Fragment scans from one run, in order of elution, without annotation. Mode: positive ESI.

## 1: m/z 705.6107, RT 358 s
msms = [(86.0968,1),(124.9994,3),(184.0731,100),(185.0761,41),(186.0775,19),(687.5692,7),(703.3373,3)]

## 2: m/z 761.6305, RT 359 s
msms = [(184.0730,24),(685.5684,1),(703.5745,100)]

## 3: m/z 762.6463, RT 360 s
msms = [(184.0728,24),(185.0758,4),(621.4863,3),(686.5740,1),(703.5731,9),(704.5782,100)]

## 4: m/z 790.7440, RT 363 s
msms = [(184.0725,19),(369.3510,100),(386.3791,2),(404.3882,39),(585.4893,2),(604.5339,2),(605.5406,3),(607.4686,21),(649.5104,5),(703.5734,16),(731.4624,23),(732.5411,3),(778.5331,3),(790.7404,4)]

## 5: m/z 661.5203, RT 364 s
msms = [(135.1151,1),(208.2056,7),(264.2678,4),(336.3126,1),(336.3292,2),(502.4999,42),(520.5120,100),(600.4617,3),(600.4928,5),(643.5201,18),(643.5542,2),(661.5236,93)]

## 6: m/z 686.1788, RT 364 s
msms = [(149.0195,2),(167.0363,2),(205.0878,1),(207.0282,5),(223.0631,12),(248.9727,1),(265.0151,4),(266.9971,10),(268.9788,1),(279.1654,1),(281.0517,29),(297.0806,10),(341.0190,3),(355.0688,88),(371.1030,62),(373.0840,5),(391.2836,9),(429.0894,12),(447.1064,2),(651.5100,3),(669.1517,1),(669.1665,4),(686.1844,100)]

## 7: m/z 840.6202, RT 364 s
msms = [(184.0731,11),(782.5691,100),(840.6208,22)]

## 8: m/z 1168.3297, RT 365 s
msms = [(184.0669,1),(621.4679,1),(666.4808,2),(666.5082,1),(725.5354,13),(725.5646,27),(725.6111,3),(726.5328,1),(726.5609,10),(726.5963,4),(751.5367,8),(751.5729,5),(751.6017,1),(752.5532,3),(752.5930,1),(778.5430,2),(782.5750,1),(802.5447,4),(803.5430,1),(804.5518,18),(804.5789,3),(805.5569,8),(806.5726,1),(828.5479,13),(828.6000,3),(829.5458,1),(829.5755,3),(1024.5630,2),(1168.3351,100)]

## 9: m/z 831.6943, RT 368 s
msms = [(184.0729,67),(185.0760,7),(648.4916,3),(744.5543,15),(772.4792,3),(831.6924,100)]

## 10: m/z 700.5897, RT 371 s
msms = [(252.2682,4),(256.2616,1),(264.2688,43),(282.2784,4),(490.5021,2),(502.4970,15),(504.5169,3),(520.5078,49),(538.5201,7),(682.5603,100),(683.4791,6)]

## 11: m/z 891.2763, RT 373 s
msms = [(59.0637,6),(86.0987,2),(184.0725,4),(198.0907,1),(614.5331,1),(631.5505,1),(806.5435,5),(806.5760,1),(806.5992,3),(807.5770,1),(808.5792,5),(820.5899,3),(820.6218,1),(832.5738,6),(832.6403,2),(833.5881,27),(833.6264,5),(891.2786,100)]

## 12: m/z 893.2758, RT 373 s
msms = [(59.0640,3),(184.0701,12),(806.5737,100),(806.6116,15),(806.8011,2),(808.6062,3),(834.5787,3),(835.5935,2),(835.6262,3),(874.6705,2),(893.2752,83)]

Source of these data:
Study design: Aedes albopictus were reared under short-day (diapause-inducing) or long-day (diapause-averting) photoperiod. Eggs were snap-frozen 11 days after oviposition. The study compares metabolomic and lipidomic profiles of diapausing and non-diapausing eggs.
Method: QTOF positive mode
Run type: standard
Material: pooled human plasma standard
Data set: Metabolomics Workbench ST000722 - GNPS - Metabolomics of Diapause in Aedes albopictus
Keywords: Metabolomics Workbench, ST000722, MS analysis
